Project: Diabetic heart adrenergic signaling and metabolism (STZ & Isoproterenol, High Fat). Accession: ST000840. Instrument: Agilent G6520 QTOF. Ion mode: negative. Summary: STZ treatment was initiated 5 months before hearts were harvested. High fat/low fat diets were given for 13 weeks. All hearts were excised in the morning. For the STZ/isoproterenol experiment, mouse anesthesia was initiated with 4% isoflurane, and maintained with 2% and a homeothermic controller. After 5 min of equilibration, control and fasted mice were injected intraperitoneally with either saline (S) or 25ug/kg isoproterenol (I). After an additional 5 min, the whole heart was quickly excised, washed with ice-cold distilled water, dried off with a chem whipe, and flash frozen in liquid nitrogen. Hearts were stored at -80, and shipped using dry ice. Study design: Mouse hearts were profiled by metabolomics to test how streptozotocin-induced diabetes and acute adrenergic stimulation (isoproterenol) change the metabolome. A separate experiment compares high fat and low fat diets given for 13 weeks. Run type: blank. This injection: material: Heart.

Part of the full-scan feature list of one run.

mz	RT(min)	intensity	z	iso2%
1080.789	7.07	2.5e3	-	-
904.822	7.07	1.9e3	-	-
697.937	7.07	1.9e3	-	-
1104.745	7.07	1.8e3	-	-
835.839	7.07	1.8e3	-	-
794.865	7.07	1.7e3	-	-
841.916	7.07	1.7e3	-	-
1128.705	7.07	1.5e3	-	-
878.866	7.07	1.5e3	-	-
572.898	7.07	1.4e3	-	-
728.852	7.09	5.5e3	-	-
850.840	7.09	4.0e3	-	-
651.898	7.09	2.5e3	-	-
465.121	7.09	2.4e3	-	-
933.824	7.09	2.2e3	-	-
710.845	7.09	1.8e3	-	-
942.835	7.09	1.8e3	-	-
396.956	7.09	1.7e3	-	-
775.855	7.09	1.5e3	-	-
776.783	7.09	1.5e3	-	-
1092.747	7.09	1.5e3	-	-
475.952	7.09	1.5e3	-	-
945.816	7.09	1.4e3	-	-
717.892	7.09	1.4e3	-	-
391.272	7.10	5.2e3	-	-
681.918	7.10	3.5e3	-	-
176.035	7.10	2.7e3	-	-
733.889	7.10	2.6e3	-	-
627.921	7.10	2.3e3	-	-
330.978	7.10	2.3e3	-	-
866.560	7.10	2.2e3	-	-
909.853	7.10	2.2e3	-	-
608.941	7.10	2.1e3	-	-
518.943	7.10	1.8e3	-	-
736.860	7.10	1.7e3	-	-
787.567	7.10	1.7e3	-	-
446.958	7.10	1.6e3	-	-
791.870	7.10	1.6e3	-	-
863.846	7.10	1.5e3	-	-
872.518	7.10	1.3e3	-	-
1063.749	7.10	1.3e3	-	-
884.908	7.12	5.2e3	-	-
778.939	7.12	5.1e3	-	-
599.929	7.12	3.1e3	-	-
966.905	7.12	2.9e3	-	-
998.799	7.12	2.8e3	-	-
599.211	7.12	2.7e3	-	-
792.814	7.12	2.5e3	-	-
774.876	7.12	2.5e3	-	-
712.883	7.12	2.3e3	-	-
557.931	7.12	2.2e3	-	-
634.895	7.12	2.1e3	-	-
271.086	7.12	1.9e3	-	-
740.882	7.12	1.9e3	-	-
893.829	7.12	1.8e3	-	-
847.842	7.12	1.8e3	-	-
1072.821	7.12	1.7e3	-	-
822.844	7.12	1.7e3	-	-
918.819	7.12	1.6e3	-	-
581.902	7.12	1.6e3	-	-
897.856	7.12	1.5e3	-	-
256.223	7.12	1.5e3	-	-
912.809	7.12	1.5e3	-	-
871.824	7.12	1.4e3	-	-
1098.742	7.12	1.4e3	-	-
176.975	7.13	4.1e3	-	-
932.831	7.13	3.3e3	-	-
1014.822	7.13	2.6e3	-	-
798.868	7.13	2.4e3	-	-
1032.844	7.13	2.3e3	-	-
741.888	7.13	1.7e3	-	-
671.881	7.13	1.7e3	-	-
811.851	7.13	1.7e3	-	-
248.972	7.13	1.6e3	-	-
1114.794	7.13	1.6e3	-	-
658.522	7.13	1.5e3	-	-
916.803	7.15	2.9e3	-	-
880.837	7.15	2.4e3	-	-
940.782	7.15	1.9e3	-	-
1015.807	7.15	1.9e3	-	-
392.275	7.15	1.8e3	-	-
986.791	7.15	1.7e3	-	-
921.822	7.15	1.6e3	-	-
1004.548	7.15	1.4e3	-	-
575.972	7.17	4.7e3	-	-
950.870	7.17	4.3e3	-	-
663.889	7.17	2.7e3	-	-
998.785	7.17	2.5e3	-	-
1080.773	7.17	2.1e3	-	-
885.887	7.17	1.9e3	-	-
700.895	7.17	1.8e3	-	-
815.869	7.17	1.8e3	-	-
746.860	7.17	1.8e3	-	-
753.869	7.17	1.8e3	-	-
839.841	7.17	1.7e3	-	-
1030.768	7.17	1.7e3	-	-
1062.754	7.17	1.6e3	-	-
641.513	7.17	1.6e3	-	-
999.822	7.17	1.6e3	-	-
680.587	7.17	1.6e3	-	-
